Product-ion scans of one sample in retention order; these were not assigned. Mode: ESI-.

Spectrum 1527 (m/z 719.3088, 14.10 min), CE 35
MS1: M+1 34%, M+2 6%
[557.4298,13]
[629.5322,7]
[674.3884,14]
[675.4581,9]
[682.3295,9]
[683.3599,11]
[688.4860,4]
[689.5822,12]
[700.3397,100]
[701.3300,70]

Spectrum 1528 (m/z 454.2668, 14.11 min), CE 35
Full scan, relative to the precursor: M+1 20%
[198.1918,8]
[206.1097,7]
[224.1074,22]
[242.0934,46]
[290.2690,18]
[308.3152,100]
[409.2561,8]
[423.2408,10]
[435.1883,20]
[436.2948,40]

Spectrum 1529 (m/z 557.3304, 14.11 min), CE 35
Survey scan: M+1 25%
[215.1598,9]
[238.1406,10]
[340.9174,3]
[369.3016,100]
[426.3716,17]
[512.9036,8]
[513.5428,4]
[538.4949,9]
[539.4112,47]
[547.6777,3]

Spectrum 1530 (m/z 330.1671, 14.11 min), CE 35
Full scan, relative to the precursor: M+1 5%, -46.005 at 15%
[127.9066,36]
[130.0623,4]
[181.1225,7]
[201.2027,40]
[223.0917,35]
[240.1728,76]
[241.1301,39]
[286.2076,11]
[300.2576,6]
[312.1881,100]

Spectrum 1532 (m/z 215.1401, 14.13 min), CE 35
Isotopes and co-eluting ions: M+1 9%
[115.9770,37]
[171.1186,100]

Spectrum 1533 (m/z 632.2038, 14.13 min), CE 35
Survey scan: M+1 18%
[242.1907,30]
[292.2057,13]
[502.1684,10]
[587.5425,20]
[588.3013,13]
[596.3586,12]
[602.5260,13]
[613.3204,81]
[614.4044,100]
[615.3722,10]

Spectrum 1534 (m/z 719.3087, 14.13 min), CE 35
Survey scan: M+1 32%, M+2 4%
[557.4685,9]
[629.3574,6]
[674.3373,22]
[675.3239,9]
[682.3198,8]
[683.4151,11]
[689.4518,6]
[700.2564,100]
[701.3397,67]
[702.4167,6]

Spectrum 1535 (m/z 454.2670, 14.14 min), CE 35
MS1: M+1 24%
[198.2177,8]
[206.0817,6]
[224.0733,24]
[242.1824,51]
[290.2137,17]
[308.3327,100]
[409.3452,6]
[410.3722,7]
[423.3902,7]
[436.2051,66]

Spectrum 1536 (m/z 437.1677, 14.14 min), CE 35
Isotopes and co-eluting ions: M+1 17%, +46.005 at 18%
[127.9991,4]
[167.0889,4]
[256.0963,5]
[291.1694,100]
[308.3454,4]
[316.1326,3]
[392.3164,8]
[406.1175,3]
[418.7343,15]
[419.3435,43]

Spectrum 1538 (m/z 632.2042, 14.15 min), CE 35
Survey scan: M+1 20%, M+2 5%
[224.1689,14]
[242.0684,41]
[292.2349,14]
[389.2747,15]
[499.3581,12]
[587.4001,31]
[588.3984,11]
[596.3533,11]
[613.3479,100]
[614.3647,85]

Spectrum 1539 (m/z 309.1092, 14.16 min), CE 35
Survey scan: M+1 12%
[128.0073,2]
[180.0786,9]
[221.0692,5]
[222.1145,2]
[246.2370,3]
[278.1287,12]
[279.2169,6]
[291.0988,100]

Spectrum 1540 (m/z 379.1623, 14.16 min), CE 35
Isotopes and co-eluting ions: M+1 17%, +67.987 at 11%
[130.9776,6]
[180.0778,17]
[220.1385,28]
[264.1068,100]
[316.0988,8]
[317.1699,4]
[334.1790,47]
[335.2651,39]
[360.1635,9]
[361.2397,31]

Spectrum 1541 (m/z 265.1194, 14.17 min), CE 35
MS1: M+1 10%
[164.0006,4]
[177.1296,6]
[221.1451,100]

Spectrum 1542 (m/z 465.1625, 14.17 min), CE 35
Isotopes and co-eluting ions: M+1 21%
[300.1347,2]
[318.2324,4]
[336.2852,9]
[421.3167,45]
[447.1966,100]

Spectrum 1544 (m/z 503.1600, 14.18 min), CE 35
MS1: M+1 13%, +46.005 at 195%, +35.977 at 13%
[261.2237,43]
[329.3495,9]
[373.2639,23]
[389.2888,9]
[458.2520,20]
[459.3202,13]
[469.3065,19]
[484.3104,100]
[485.3030,50]
[486.3419,90]

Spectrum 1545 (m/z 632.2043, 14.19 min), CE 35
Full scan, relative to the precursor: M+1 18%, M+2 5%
[242.1793,49]
[292.1374,27]
[389.3268,17]
[503.0939,12]
[587.7145,8]
[597.4211,9]
[602.5050,10]
[613.3101,77]
[614.3127,100]
[615.4175,13]

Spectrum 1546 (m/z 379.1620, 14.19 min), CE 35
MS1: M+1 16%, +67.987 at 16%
[130.9995,7]
[146.0180,3]
[180.1698,9]
[220.1697,29]
[264.0984,100]
[334.1682,23]
[335.2708,31]
[349.3561,3]
[360.2657,5]
[361.2070,35]

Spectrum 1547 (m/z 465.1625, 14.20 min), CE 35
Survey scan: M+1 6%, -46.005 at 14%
[318.2232,3]
[336.2992,5]
[421.2252,36]
[447.1857,100]

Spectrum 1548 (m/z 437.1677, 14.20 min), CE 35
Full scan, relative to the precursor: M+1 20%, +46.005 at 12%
[127.9982,3]
[167.0757,4]
[256.1292,4]
[291.2177,100]
[308.2802,3]
[392.2711,5]
[393.3125,3]
[407.2999,3]
[418.3153,4]
[419.2570,51]

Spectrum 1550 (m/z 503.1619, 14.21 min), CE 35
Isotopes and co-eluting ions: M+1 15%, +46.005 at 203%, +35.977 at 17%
[261.1885,45]
[329.3362,14]
[373.3508,31]
[389.3789,15]
[458.3082,31]
[459.3836,12]
[469.2485,27]
[484.2600,94]
[485.2962,46]
[486.4020,100]

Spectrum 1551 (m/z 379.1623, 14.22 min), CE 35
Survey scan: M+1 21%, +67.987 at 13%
[130.9412,5]
[146.1038,4]
[180.0967,8]
[220.1809,29]
[264.1879,100]
[316.0537,4]
[334.2012,38]
[335.2593,27]
[360.3441,5]
[361.2613,28]

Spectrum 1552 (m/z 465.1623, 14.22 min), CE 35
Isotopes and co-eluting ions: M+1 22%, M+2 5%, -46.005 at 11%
[318.2588,3]
[336.2333,5]
[364.3214,2]
[421.2763,40]
[447.1825,100]

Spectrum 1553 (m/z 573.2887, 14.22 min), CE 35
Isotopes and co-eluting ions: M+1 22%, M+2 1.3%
[511.3609,4]
[537.3470,2]
[538.3033,2]
[555.3751,100]
[556.3495,28]

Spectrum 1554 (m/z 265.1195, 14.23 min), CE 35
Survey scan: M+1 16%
[164.0058,2]
[177.0888,5]
[221.0593,100]
[247.1835,3]

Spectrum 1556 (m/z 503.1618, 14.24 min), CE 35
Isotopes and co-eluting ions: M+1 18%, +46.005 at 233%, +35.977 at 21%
[261.0894,33]
[329.3568,13]
[373.2365,23]
[389.2962,10]
[458.3116,28]
[459.3595,13]
[469.2629,24]
[484.3007,100]
[485.3144,47]
[486.3593,93]

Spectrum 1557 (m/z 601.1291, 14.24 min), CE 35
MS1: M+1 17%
[341.1652,11]
[383.3048,30]
[485.3808,13]
[556.3689,31]
[557.3736,23]
[565.3360,9]
[570.3825,17]
[571.4574,12]
[582.3687,95]
[583.3344,100]

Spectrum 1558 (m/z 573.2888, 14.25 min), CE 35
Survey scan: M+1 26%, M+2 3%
[511.3339,3]
[555.3729,100]
[556.3361,28]

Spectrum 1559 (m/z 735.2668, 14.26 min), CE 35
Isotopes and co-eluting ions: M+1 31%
[231.0922,61]
[341.1393,4]
[383.0943,4]
[439.2160,3]
[503.0716,5]
[637.3454,10]
[691.4944,15]
[699.4427,9]
[716.3141,23]
[717.4208,100]

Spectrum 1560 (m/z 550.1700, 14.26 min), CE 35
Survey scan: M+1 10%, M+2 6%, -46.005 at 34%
[403.3568,10]
[421.2753,11]
[488.4008,9]
[505.3408,25]
[506.3834,16]
[519.3726,13]
[520.3500,11]
[531.3073,100]
[532.3366,68]
[541.2299,16]

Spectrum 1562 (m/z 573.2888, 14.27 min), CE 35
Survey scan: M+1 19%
[511.3442,4]
[537.3207,2]
[555.2953,100]
[556.2983,4]

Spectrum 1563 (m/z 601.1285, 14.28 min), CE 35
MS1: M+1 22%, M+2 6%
[341.0275,14]
[383.2045,25]
[485.4065,13]
[502.3857,13]
[556.3906,26]
[557.4285,19]
[565.3475,14]
[566.3653,13]
[582.4313,100]
[583.3896,91]

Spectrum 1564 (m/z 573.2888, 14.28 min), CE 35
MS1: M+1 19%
[511.2831,3]
[537.3682,2]
[538.3239,3]
[555.3237,100]
[556.3309,44]

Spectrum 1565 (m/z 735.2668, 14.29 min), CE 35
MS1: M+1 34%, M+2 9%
[231.1148,56]
[383.2755,4]
[637.4263,11]
[669.4268,4]
[691.4202,10]
[699.4133,8]
[705.4019,7]
[716.7405,13]
[717.3791,100]
[718.4731,5]

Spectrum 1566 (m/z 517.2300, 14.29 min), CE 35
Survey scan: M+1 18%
[271.1661,5]
[368.1204,8]
[386.3120,9]
[469.2930,6]
[472.3245,3]
[481.1754,3]
[487.3287,4]
[498.4391,16]
[499.3043,100]
[500.3594,6]

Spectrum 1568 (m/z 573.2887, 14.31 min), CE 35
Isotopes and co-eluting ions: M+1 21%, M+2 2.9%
[511.2985,4]
[537.2476,2]
[538.3174,2]
[555.2913,100]
[556.2484,4]

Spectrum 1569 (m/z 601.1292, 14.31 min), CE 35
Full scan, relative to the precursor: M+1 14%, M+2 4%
[341.0947,22]
[383.2560,39]
[467.9564,10]
[502.4103,17]
[556.3514,19]
[557.3571,16]
[566.3931,15]
[570.5451,12]
[582.3747,55]
[583.3240,100]

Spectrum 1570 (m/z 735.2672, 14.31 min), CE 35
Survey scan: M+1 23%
[231.1097,61]
[383.1765,10]
[443.1736,4]
[575.3325,5]
[637.4315,6]
[673.3574,4]
[691.4145,8]
[699.3463,7]
[717.3019,100]
[718.1432,3]

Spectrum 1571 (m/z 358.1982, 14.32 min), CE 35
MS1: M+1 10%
[127.0223,21]
[128.0136,57]
[145.1241,22]
[209.0534,45]
[211.2166,75]
[229.1489,100]
[313.2798,28]
[314.2772,38]
[339.2129,35]
[340.3051,14]

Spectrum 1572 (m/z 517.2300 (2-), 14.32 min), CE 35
[271.0702,5]
[368.2585,9]
[386.2280,8]
[469.2888,7]
[472.3795,4]
[473.3687,3]
[487.4162,4]
[498.4507,16]
[499.3231,100]
[500.2471,8]

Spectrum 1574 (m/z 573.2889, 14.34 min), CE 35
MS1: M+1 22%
[511.4141,4]
[537.3264,2]
[555.3625,100]
[556.3161,3]

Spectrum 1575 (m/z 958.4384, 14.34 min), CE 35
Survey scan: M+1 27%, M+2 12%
[448.4975,21]
[693.2690,16]
[712.3905,15]
[795.7204,15]
[809.3516,19]
[886.3226,16]
[914.5716,28]
[922.5573,25]
[940.4366,100]
[941.8095,12]

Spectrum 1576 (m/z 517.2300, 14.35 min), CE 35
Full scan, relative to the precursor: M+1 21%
[271.1910,4]
[368.1797,7]
[386.2595,9]
[469.3257,7]
[481.2823,4]
[482.3901,3]
[487.3931,5]
[498.4817,11]
[499.3234,100]
[500.2606,7]

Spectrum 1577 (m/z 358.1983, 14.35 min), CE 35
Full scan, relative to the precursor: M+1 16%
[127.9406,44]
[145.0169,16]
[209.1331,32]
[211.0929,58]
[229.1708,100]
[242.2899,10]
[313.3228,17]
[314.3432,34]
[339.2543,31]
[340.3292,13]

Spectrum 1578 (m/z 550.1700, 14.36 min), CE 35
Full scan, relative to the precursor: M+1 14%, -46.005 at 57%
[346.2794,9]
[421.1410,7]
[437.1656,7]
[505.3655,19]
[506.4877,13]
[519.3352,8]
[520.3808,14]
[531.2985,100]
[532.3001,56]
[540.6118,11]

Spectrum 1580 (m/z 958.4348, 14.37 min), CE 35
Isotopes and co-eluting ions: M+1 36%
[442.3135,17]
[454.2368,21]
[555.3890,20]
[624.4584,14]
[627.6043,15]
[699.9328,17]
[741.6572,14]
[914.5602,20]
[939.7529,46]
[940.5739,100]

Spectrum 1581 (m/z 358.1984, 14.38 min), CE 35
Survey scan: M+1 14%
[128.0369,43]
[130.0403,12]
[145.0056,14]
[209.0941,33]
[211.0624,38]
[227.0918,11]
[229.2020,100]
[313.2467,14]
[314.2590,26]
[339.2124,17]

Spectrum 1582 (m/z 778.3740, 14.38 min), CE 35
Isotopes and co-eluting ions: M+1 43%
[585.4744,19]
[629.3697,11]
[647.5132,10]
[673.4405,6]
[690.3376,9]
[691.4056,18]
[704.4486,21]
[734.3933,100]
[748.4773,16]
[760.4138,38]

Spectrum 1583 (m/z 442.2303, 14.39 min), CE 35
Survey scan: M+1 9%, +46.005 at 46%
[196.0360,3]
[201.1501,3]
[297.1708,3]
[355.2123,11]
[380.4024,2]
[397.2769,4]
[412.3531,100]
[413.4550,7]
[423.2671,4]
[424.4835,4]

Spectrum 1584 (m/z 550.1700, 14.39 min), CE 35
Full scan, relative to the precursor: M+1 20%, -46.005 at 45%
[346.1610,12]
[421.3251,16]
[434.3635,6]
[437.1919,7]
[460.8943,7]
[505.3609,21]
[506.2692,18]
[520.3922,12]
[531.2527,100]
[532.2476,72]

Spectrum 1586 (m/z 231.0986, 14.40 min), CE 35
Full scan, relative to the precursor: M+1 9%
[130.0293,9]
[187.0281,100]

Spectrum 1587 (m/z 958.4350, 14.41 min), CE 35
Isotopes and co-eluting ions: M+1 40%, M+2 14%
[579.0915,9]
[612.3856,10]
[828.4135,8]
[829.4615,6]
[839.6113,9]
[869.7569,10]
[928.4838,6]
[939.6860,37]
[940.4625,100]
[941.4116,13]

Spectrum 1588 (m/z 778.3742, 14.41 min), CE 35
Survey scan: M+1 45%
[585.4074,22]
[629.4417,13]
[647.4658,9]
[673.3422,7]
[690.4583,10]
[691.4383,19]
[704.4564,16]
[734.3691,100]
[748.4572,25]
[760.3502,35]

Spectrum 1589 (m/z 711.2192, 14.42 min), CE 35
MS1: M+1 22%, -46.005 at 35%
[483.4227,8]
[555.5429,5]
[581.3456,5]
[666.4857,11]
[667.4700,14]
[675.5322,7]
[676.3990,19]
[692.3099,100]
[693.4732,64]
[694.3339,11]

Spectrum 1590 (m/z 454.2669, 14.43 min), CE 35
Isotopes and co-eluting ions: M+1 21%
[198.0935,9]
[206.1218,7]
[224.2214,19]
[242.1363,49]
[243.2360,5]
[290.2363,17]
[308.2858,100]
[309.2716,16]
[436.3647,48]
[437.3324,15]

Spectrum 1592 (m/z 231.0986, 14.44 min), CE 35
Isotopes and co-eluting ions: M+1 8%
[129.9705,10]
[187.0007,100]

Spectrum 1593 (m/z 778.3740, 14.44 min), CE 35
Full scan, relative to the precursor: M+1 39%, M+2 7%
[585.4207,20]
[629.3918,13]
[647.4633,8]
[690.4355,8]
[691.4255,14]
[704.4442,16]
[716.4121,6]
[734.3381,100]
[748.4163,23]
[760.3782,26]

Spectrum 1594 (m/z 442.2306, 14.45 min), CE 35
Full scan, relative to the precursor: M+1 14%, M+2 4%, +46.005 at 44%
[171.1180,3]
[201.1143,3]
[355.2614,9]
[380.1853,2]
[398.4071,4]
[412.2830,100]
[423.4881,3]
[424.2950,5]

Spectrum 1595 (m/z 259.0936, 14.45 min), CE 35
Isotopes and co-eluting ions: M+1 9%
[87.9500,4]
[127.9580,17]
[129.9389,27]
[145.1598,3]
[146.0323,2]
[180.9876,100]
[214.1719,5]
[215.1316,11]
[241.1294,33]

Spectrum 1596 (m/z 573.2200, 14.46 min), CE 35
[511.3434,4]
[537.2971,3]
[555.3116,100]
[556.2827,4]

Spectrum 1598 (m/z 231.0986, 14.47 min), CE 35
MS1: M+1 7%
[130.0443,9]
[187.0131,100]

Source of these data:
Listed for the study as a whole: food metagenome, blank sample
Acquired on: LTQ-FT (Thermo Fisher Scientific)
Run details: organism: food metagenome; food: Natto
Data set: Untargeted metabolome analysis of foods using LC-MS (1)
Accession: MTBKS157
